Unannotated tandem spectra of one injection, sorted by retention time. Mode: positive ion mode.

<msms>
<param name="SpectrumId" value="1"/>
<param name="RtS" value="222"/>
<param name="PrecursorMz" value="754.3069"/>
<mz_array>754.3099 413.2121 457.2276 209.0826 318.0966 397.1867 736.2894 137.0577 197.0775 648.2773 381.1571 409.1811 423.2033 453.2056 237.1041 207.1012 751.3458 359.1472 457.1851 413.1739 381.1926 267.1250 323.1467 367.1676 386.1851 451.2272 209.0442 231.0966</mz_array>
<intensity_array>100 14 12 11 10 10 10 9 7 7 7 6 6 6 6 5 5 5 5 5 5 5 5 5 5 4 4 4</intensity_array>
</msms>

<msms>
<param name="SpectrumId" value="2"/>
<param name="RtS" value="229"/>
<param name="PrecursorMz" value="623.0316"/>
<mz_array>623.0313 540.0061 477.9867 558.0190 393.9705 475.9944 455.9880 413.9755 415.9731 541.0090 331.9566 559.0220 351.9596 478.9907 269.9371 289.9441 395.9666</mz_array>
<intensity_array>100 82 30 24 19 18 14 12 10 8 7 6 5 5 5 5 4</intensity_array>
</msms>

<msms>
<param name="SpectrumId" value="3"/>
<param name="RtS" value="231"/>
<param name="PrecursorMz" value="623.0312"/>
<mz_array>623.0316 540.0051 477.9888 558.0169 393.9709 475.9908 331.9535 415.9719 455.9895 413.9738 541.0076 351.9659 457.9820 353.9574 559.0102 478.9906 456.9879</mz_array>
<intensity_array>100 75 23 20 18 17 11 11 11 10 8 6 6 5 4 4 3</intensity_array>
</msms>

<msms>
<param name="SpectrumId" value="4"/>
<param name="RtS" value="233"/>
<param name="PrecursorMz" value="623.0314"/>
<mz_array>623.0314 540.0059 558.0158 477.9894 393.9712 455.9876 475.9930 415.9735 413.9756 541.0106 331.9561 289.9399 395.9695 351.9613 269.9367 373.9628 559.0203 457.9854 329.9574 478.9888</mz_array>
<intensity_array>100 84 31 27 20 20 15 12 11 10 9 6 6 6 5 5 5 5 4 4</intensity_array>
</msms>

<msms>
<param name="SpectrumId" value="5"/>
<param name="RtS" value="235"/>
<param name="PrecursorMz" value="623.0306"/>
<mz_array>623.0317 540.0059 477.9911 558.0142 393.9712 475.9947 455.9880 413.9767 415.9720 478.9833 331.9519 373.9661 541.0095 457.9855 351.9594 181.0835 291.9399 209.0800 353.9560 559.0114 269.9362</mz_array>
<intensity_array>100 69 31 22 17 17 10 8 7 6 6 5 5 5 5 4 4 4 4 3 3</intensity_array>
</msms>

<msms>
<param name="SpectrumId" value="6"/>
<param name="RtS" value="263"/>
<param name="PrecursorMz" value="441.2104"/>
<mz_array>130.0657 334.1572 198.1283 376.1664 132.0805 346.1547</mz_array>
<intensity_array>100 47 12 7 5 5</intensity_array>
</msms>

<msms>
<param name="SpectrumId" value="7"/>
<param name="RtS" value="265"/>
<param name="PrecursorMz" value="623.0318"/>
<mz_array>623.0326 540.0050 477.9909 558.0175 475.9949 541.0096 455.9903 393.9721 351.9622 413.9728 331.9506 289.9435 415.9714 352.9439 290.9284 237.1086 398.2444</mz_array>
<intensity_array>100 70 23 23 16 11 11 10 8 8 7 7 6 5 4 4 4</intensity_array>
</msms>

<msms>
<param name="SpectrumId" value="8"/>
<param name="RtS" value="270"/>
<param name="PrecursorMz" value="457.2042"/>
<mz_array>141.0914 123.0420 183.1004 139.0393 137.0579 121.0634 123.0809 219.1049 153.0906 217.0840 231.1007 165.0910 181.0863 137.0960 125.0983 193.0854 164.0820 179.0685 101.0625 267.1241 209.0825 95.0892 237.1107 109.1031 177.0895 151.0753 111.0790 197.0797</mz_array>
<intensity_array>100 50 41 36 33 33 29 25 24 21 20 16 15 15 14 14 14 14 13 13 13 12 12 12 12 11 11 11</intensity_array>
</msms>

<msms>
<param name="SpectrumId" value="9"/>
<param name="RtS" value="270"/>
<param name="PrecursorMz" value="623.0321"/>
<mz_array>623.0327 540.0076 477.9882 558.0179 475.9932 393.9721 455.9883 413.9797 331.9542 415.9743 541.0067 559.0216 353.9547 478.9897 311.9483 351.9601 457.9843 123.0427 373.9651 289.9454 290.9272 309.1672</mz_array>
<intensity_array>100 84 32 27 17 16 14 13 11 10 10 8 7 6 6 6 6 5 5 5 5 4</intensity_array>
</msms>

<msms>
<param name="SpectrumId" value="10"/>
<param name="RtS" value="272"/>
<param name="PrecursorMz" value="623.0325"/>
<mz_array>623.0315 540.0070 558.0175 477.9886 393.9723 541.0082 475.9914 455.9882 331.9539 351.9633 415.9706 437.1921 290.9319 413.9802 602.0227 247.9351 559.0096</mz_array>
<intensity_array>100 83 30 22 15 13 13 12 9 8 8 7 6 6 5 4 4</intensity_array>
</msms>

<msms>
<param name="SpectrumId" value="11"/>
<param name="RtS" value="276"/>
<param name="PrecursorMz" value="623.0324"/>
<mz_array>623.0319 540.0052 558.0159 477.9882 475.9951 393.9728 455.9868 413.9749 331.9531 415.9695 353.9557 351.9669 541.0067 457.9825 291.9375 478.9864 125.9908 289.9450 395.9658</mz_array>
<intensity_array>100 78 25 23 15 13 12 10 8 8 7 6 6 6 5 4 4 4 3</intensity_array>
</msms>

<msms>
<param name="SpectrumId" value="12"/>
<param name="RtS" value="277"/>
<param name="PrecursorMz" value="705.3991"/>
<mz_array>207.1005 283.1525 177.0896 123.0418 181.0854 208.1011 237.1085 197.0797 195.1003 137.0571 284.1591 179.0681 253.1370 251.1256 311.1500 373.1623 377.2129 211.0954 703.3428 235.0991 255.1194 209.1227 193.0854 269.1411 235.1317 345.1465 341.1556 351.1804</mz_array>
<intensity_array>100 78 46 20 15 14 14 14 13 13 11 10 10 9 9 9 8 8 8 8 8 7 7 7 7 7 7 6</intensity_array>
</msms>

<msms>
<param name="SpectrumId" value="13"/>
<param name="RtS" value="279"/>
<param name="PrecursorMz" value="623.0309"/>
<mz_array>623.0327 540.0068 477.9893 558.0165 393.9717 455.9890 475.9957 413.9780 541.0068 415.9774 351.9625 123.0812 123.0412 287.9470 290.9287 223.0937 331.9569 457.9882 478.9923 225.1124 621.3846 209.0786 269.9394</mz_array>
<intensity_array>100 69 28 19 15 13 12 10 10 8 7 6 5 5 4 4 4 4 4 4 4 4 4</intensity_array>
</msms>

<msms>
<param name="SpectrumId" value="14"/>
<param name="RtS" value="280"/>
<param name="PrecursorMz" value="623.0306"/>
<mz_array>623.0317 540.0063 477.9912 558.0164 393.9728 413.9779 415.9728 475.9963 331.9542 455.9912 541.0098 351.9564 457.9825 223.1009 289.9437 478.9925 293.1364 123.0441 323.1465 97.0660 394.9695 290.9301 125.9925 559.0089</mz_array>
<intensity_array>100 90 31 30 14 14 14 14 12 12 8 7 5 5 5 5 4 4 4 4 4 4 4 4</intensity_array>
</msms>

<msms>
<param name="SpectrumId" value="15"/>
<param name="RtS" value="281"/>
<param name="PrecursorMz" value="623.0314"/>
<mz_array>623.0300 540.0043 558.0159 477.9889 475.9913 455.9864 393.9690 541.0092 415.9716 331.9568 413.9787 478.9722 373.9663 123.0423 351.9580 289.9452 265.1042 290.9264</mz_array>
<intensity_array>100 69 27 27 21 15 14 9 8 7 6 5 5 5 5 4 4 3</intensity_array>
</msms>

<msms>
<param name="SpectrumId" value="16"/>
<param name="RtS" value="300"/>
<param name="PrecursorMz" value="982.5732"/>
<mz_array>841.4924 454.2694 355.1989 842.4965 837.4785 752.4288 667.3795 838.4841 455.2705 843.4921 668.3782 753.4326 447.2347 651.3848 270.1450 282.1812 523.3265 395.2636 456.2784 669.3830 839.4781 356.2022 302.1476 924.5161 319.1806 448.2403 652.3997 440.2482</mz_array>
<intensity_array>100 68 63 54 53 40 37 27 25 20 18 16 16 15 14 14 12 12 10 9 9 9 7 7 6 6 6 6</intensity_array>
</msms>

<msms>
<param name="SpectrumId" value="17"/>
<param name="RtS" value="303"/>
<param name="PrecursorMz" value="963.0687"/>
<mz_array>816.4958 440.2504 817.5026 823.4669 355.1992 653.3629 738.4144 296.1988 824.4687 818.5030 739.4189 441.2534 270.1466 654.3614 537.3427 454.2670 409.2831 356.2015 910.4948 408.2251 568.3052 825.4623 665.3956 456.2838 371.2294 390.2102 455.2683 391.1974</mz_array>
<intensity_array>100 42 38 36 34 32 27 18 18 14 13 13 11 11 10 10 10 8 7 6 6 6 5 5 4 4 4 4</intensity_array>
</msms>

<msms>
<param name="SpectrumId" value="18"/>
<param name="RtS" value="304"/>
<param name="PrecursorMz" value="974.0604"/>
<mz_array>838.4798 355.1990 841.4896 454.2655 440.2501 653.3633 842.4949 839.4844 738.4105 840.4810 823.4581 752.4351 356.1995 824.4761 816.4930 270.1447 667.3760 651.3910 237.1148 739.4104 455.2740 837.4697 441.2501 181.0844 325.1633 255.1225 197.1259 195.1004</mz_array>
<intensity_array>100 87 48 45 38 35 33 31 29 27 25 23 22 19 18 17 15 14 13 12 12 12 11 11 10 10 9 9</intensity_array>
</msms>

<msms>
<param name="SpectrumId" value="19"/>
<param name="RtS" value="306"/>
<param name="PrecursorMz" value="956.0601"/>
<mz_array>802.4840 803.4858 440.2514 355.1984 823.4668 738.4141 653.3602 824.4693 282.1804 454.2655 804.4846 739.4149 270.1468 654.3620 356.2030 395.2671 523.3233 651.3937 441.2564 408.2273 655.3741 785.4474 568.3011 740.4218 371.2318 667.3788 524.3304</mz_array>
<intensity_array>100 46 43 41 29 24 20 18 15 14 13 11 11 9 9 9 8 8 6 6 5 5 5 5 4 4 4</intensity_array>
</msms>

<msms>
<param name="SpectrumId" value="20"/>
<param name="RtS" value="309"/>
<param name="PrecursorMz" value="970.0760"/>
<mz_array>816.4973 454.2670 355.1986 817.5004 837.4827 752.4285 667.3778 296.1977 455.2695 270.1465 838.4810 753.4343 818.5016 456.2797 668.3826 582.3245 409.2825 537.3421 356.2013 669.3881 924.5142 665.4017 839.4860 408.2245</mz_array>
<intensity_array>100 64 56 52 40 36 30 23 20 19 16 16 11 11 10 9 8 8 8 8 7 7 7 7</intensity_array>
</msms>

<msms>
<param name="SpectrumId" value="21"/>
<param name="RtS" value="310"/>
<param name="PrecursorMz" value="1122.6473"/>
<mz_array>454.2670 667.3784 837.4817 355.2021 752.4283 838.4850 455.2675 753.4313 568.3746 668.3874 123.0413 582.3279 1122.6465 925.5125 839.4921 483.3184 681.4575 669.3890 270.1408 327.1456 924.5143 369.1954 456.2681 137.0568 583.3289 197.0810 647.3227 209.0854</mz_array>
<intensity_array>100 83 64 60 51 39 30 26 19 16 14 14 12 11 11 10 9 7 7 7 7 6 6 6 6 5 4 4</intensity_array>
</msms>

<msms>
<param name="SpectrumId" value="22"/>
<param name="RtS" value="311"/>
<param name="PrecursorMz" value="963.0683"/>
<mz_array>802.4819 454.2665 355.1987 803.4836 837.4816 667.3770 752.4287 270.1460 753.4323 838.4817 455.2691 282.1816 668.3785 523.3240 804.4888 356.2025 395.2662 408.2262 651.3821 669.3887 582.3266 924.5166 680.4344 456.2791 839.4816 390.2157 754.4379</mz_array>
<intensity_array>100 70 51 49 36 35 29 17 15 15 14 14 14 13 13 12 12 9 8 7 6 6 5 4 4 4 4</intensity_array>
</msms>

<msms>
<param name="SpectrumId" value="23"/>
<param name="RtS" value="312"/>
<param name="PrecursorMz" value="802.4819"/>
<mz_array>282.1830 802.4805 197.1308 395.2675 408.2268 390.2149 283.1846 123.0432 651.3793 523.3213 367.2711 181.0854 195.1000 257.1287 393.2052 169.1348 251.1263 123.0808 311.1460 237.1087 211.0930 197.0847 179.0673 223.0959 391.1936 327.2045 373.1887 255.1214</mz_array>
<intensity_array>100 42 24 19 17 16 16 14 11 11 9 9 8 8 7 7 7 7 7 7 7 7 7 6 6 6 6 6</intensity_array>
</msms>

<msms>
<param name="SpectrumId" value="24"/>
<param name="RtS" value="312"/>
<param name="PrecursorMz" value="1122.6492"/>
<mz_array>454.2650 667.3786 837.4869 752.4309 355.1984 455.2722 753.4297 668.3794 838.4882 1122.6472 582.3267 270.1468 754.4470 356.1998 924.5248 925.5149 199.1078 439.2171 1019.5988 279.1663 669.3858 221.1183 440.2258 100.0758 839.4850 456.2778</mz_array>
<intensity_array>100 51 47 44 41 36 28 22 18 14 13 11 10 9 7 7 6 5 5 5 5 5 5 4 4 4</intensity_array>
</msms>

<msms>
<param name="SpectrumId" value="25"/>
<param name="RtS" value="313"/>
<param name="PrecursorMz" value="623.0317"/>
<mz_array>623.0334 540.0072 558.0198 477.9928 475.9937 415.9751 455.9901 393.9731 413.9808 541.0095 137.0576 559.0217 123.0430 125.9922 331.9560 209.0790 323.1443 351.9608 353.9558 457.9844 421.2295 602.0272 223.0917 287.9483 237.1107</mz_array>
<intensity_array>100 76 33 33 18 14 14 12 11 10 5 5 5 5 5 5 4 4 4 4 4 4 4 4 4</intensity_array>
</msms>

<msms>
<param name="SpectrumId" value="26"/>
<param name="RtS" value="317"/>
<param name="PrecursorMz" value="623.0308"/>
<mz_array>623.0332 540.0062 477.9881 558.0170 455.9887 393.9693 413.9753 475.9939 541.0060 415.9741 331.9555 329.9613 123.0413 351.9590 289.9461 295.1509 478.9884 267.1202</mz_array>
<intensity_array>100 78 32 28 17 17 13 11 9 8 7 6 6 6 5 5 4 4</intensity_array>
</msms>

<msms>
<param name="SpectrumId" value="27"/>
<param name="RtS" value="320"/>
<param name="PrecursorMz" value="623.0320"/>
<mz_array>623.0327 540.0070 558.0170 477.9892 475.9927 393.9689 455.9912 541.0042 331.9529 351.9620 413.9755 415.9731 137.0580 559.0197 291.9395 457.9796 289.9419 123.0802 123.0429 287.9496 337.1655 209.0782 186.9662 179.0687</mz_array>
<intensity_array>100 77 31 29 19 15 13 9 9 7 7 6 6 5 5 5 5 4 4 4 4 4 4 4</intensity_array>
</msms>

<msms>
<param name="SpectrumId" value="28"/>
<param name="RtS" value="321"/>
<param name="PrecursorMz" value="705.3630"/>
<mz_array>439.2101 440.2144 705.3610 289.1442</mz_array>
<intensity_array>100 20 11 8</intensity_array>
</msms>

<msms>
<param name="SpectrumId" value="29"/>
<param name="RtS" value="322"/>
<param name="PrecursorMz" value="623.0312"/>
<mz_array>623.0317 540.0057 477.9901 558.0166 475.9899 455.9872 393.9729 123.0429 413.9775 415.9714 541.0064 193.0820 331.9557 478.9906 329.9584 351.9573 621.3167 137.0578 391.9750 494.0023 289.9460</mz_array>
<intensity_array>100 76 27 22 21 12 10 9 9 9 6 6 5 5 5 5 5 4 4 4 4</intensity_array>
</msms>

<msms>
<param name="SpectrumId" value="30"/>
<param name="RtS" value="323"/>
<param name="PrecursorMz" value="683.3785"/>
<mz_array>137.0566 197.0782 193.0858 209.0793 123.0438 195.0979 237.1096 381.1958 385.1853 211.0956 279.1573 323.1461 169.0848 181.0826 253.1024 207.1021 255.1225 139.0750 367.1779 267.1565 321.1701 164.0790 311.1438 365.1628 367.2062 355.1367 183.0620 221.1182</mz_array>
<intensity_array>100 99 99 97 66 62 58 49 49 47 46 44 42 42 41 41 40 39 38 38 37 36 35 35 34 34 33 33</intensity_array>
</msms>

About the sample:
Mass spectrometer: impact HD
Preparation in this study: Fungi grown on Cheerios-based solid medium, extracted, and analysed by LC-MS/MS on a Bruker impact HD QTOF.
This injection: medium: Cheerios-based medium; material: fungal culture extract; run type: medium control
Dataset: Metabolomic fungi samples grown on a Cheerios-based medium UPDATED
